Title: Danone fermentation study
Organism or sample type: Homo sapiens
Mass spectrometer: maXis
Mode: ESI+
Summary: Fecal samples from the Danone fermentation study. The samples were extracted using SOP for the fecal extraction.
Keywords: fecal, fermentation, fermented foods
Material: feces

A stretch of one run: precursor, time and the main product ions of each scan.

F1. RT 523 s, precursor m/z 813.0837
strong (above 10% of base peak):
813.0869, 117.0901, 175.1313, 389.2544, 447.3038, 810.6086, 809.4633, 505.3350, 273.1857, 811.1198, 563.3712, 331.2272, 810.5444, 795.5406

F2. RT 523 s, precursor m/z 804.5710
strong (above 10% of base peak):
117.0906, 175.1325, 355.0275, 215.1439, 233.1774, 81.0317, 115.0762, 186.1244, 244.1646, 621.4226, 505.3325, 801.5552, 633.4499, 564.3818

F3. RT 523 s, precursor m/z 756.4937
strong (above 10% of base peak):
756.4957, 754.0159, 337.1052, 754.5231, 87.0429
weak (below 10%):
338.1124, 753.5220, 733.4923, 365.1302, 203.1276, 261.1693, 754.1864, 233.1695, 753.9438

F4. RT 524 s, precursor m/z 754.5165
strong (above 10% of base peak):
87.0439, 754.5189, 337.1028, 203.1268, 733.4943, 752.0439, 733.9953, 751.5248, 200.1221, 338.1081, 365.1375, 752.5613, 88.0468, 115.0760

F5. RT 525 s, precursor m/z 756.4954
strong (above 10% of base peak):
756.4933, 754.0169, 754.5187, 87.0438, 337.1079
weak (below 10%):
200.1198, 733.4922, 704.4729, 365.1347, 338.1042, 229.1400, 203.1300, 733.9952, 258.1614

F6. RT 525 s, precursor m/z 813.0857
strong (above 10% of base peak):
813.0891, 117.0914, 175.1331, 811.1033, 563.3762, 233.1758, 447.2910, 273.1874, 679.4575, 811.5811, 505.3366, 215.1458, 795.5519
weak (below 10%):
737.4980

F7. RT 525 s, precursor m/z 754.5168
strong (above 10% of base peak):
754.5200, 87.0434, 337.1012, 733.9938, 752.0380, 733.4930, 203.1260, 752.5649, 229.1417, 751.5265, 338.1116
weak (below 10%):
258.1608, 287.1853, 733.4357

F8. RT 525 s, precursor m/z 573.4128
strong (above 10% of base peak):
317.1734, 573.4146, 318.1728, 319.1847
weak (below 10%):
571.3936, 280.2407, 233.1837, 357.2495, 568.7288, 571.4543, 168.1067, 555.3248, 167.1788, 291.1059

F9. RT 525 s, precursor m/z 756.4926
strong (above 10% of base peak):
756.4943, 754.0188, 754.5170, 87.0445
weak (below 10%):
337.1074, 733.4993, 229.1426, 733.9910, 117.0890, 258.1619, 753.5906, 200.1178, 316.2090, 417.2455

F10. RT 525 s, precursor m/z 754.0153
strong (above 10% of base peak):
754.0182, 87.0445, 337.1030, 752.0355, 751.5497, 733.4888, 734.0043
weak (below 10%):
734.4985, 371.2422, 359.2068, 101.0980, 197.1151, 233.1757, 704.4685

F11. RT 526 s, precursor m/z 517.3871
strong (above 10% of base peak):
517.3864, 233.1157, 515.3606
weak (below 10%):
234.1192, 235.1322, 515.3099, 87.0407, 195.1417, 212.1369, 251.1301, 515.4435, 145.0228, 473.3061, 133.0995

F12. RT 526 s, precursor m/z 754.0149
strong (above 10% of base peak):
754.0157, 87.0436, 337.1041, 733.4993, 751.5386, 733.9982, 229.1438, 365.1350, 117.0891
weak (below 10%):
734.4821, 88.0465, 203.1260, 752.0343, 175.1349
